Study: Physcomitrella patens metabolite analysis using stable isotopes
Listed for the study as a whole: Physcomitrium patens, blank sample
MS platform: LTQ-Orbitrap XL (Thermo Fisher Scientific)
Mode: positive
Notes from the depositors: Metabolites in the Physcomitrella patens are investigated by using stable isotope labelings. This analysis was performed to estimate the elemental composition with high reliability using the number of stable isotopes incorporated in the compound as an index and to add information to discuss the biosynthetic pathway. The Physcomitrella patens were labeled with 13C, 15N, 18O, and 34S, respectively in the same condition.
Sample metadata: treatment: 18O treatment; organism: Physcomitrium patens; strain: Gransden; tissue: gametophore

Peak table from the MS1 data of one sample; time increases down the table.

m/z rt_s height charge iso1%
280.229 911 2.3e4 - -
339.384 911 2.3e4 - -
339.244 911 2.3e4 - -
339.380 911 2.2e4 - -
339.370 911 2.1e4 - -
188.624 911 1.9e4 - -
339.424 911 1.8e4 - -
170.385 911 1.6e4 - -
252.243 912 8.4e4 1 14
375.092 912 7.6e4 - -
266.223 912 5.8e4 - -
170.668 912 3.4e4 - -
170.669 912 3.2e4 - -
154.123 912 3.0e4 - -
578.733 912 2.2e4 - -
188.619 912 2.2e4 - -
656.240 912 2.0e4 - -
365.298 912 2.0e4 - -
188.616 912 1.8e4 - -
578.809 912 1.8e4 - -
339.294 914 9.9e4 1 19
171.160 914 9.6e4 2 31
170.665 914 9.2e4 - -
192.670 914 3.2e4 - -
197.713 914 2.9e4 - -
188.631 914 2.9e4 - -
188.622 914 2.8e4 - -
280.231 914 2.7e4 - -
188.627 914 2.6e4 - -
188.638 914 2.6e4 - -
578.883 914 2.4e4 - -
188.613 914 2.4e4 - -
188.635 914 2.2e4 - -
188.642 914 2.2e4 - -
182.165 914 2.0e4 - -
188.646 914 2.0e4 - -
188.650 914 2.0e4 - -
578.795 914 2.0e4 - -
148.126 914 1.9e4 - -
188.610 914 1.9e4 - -
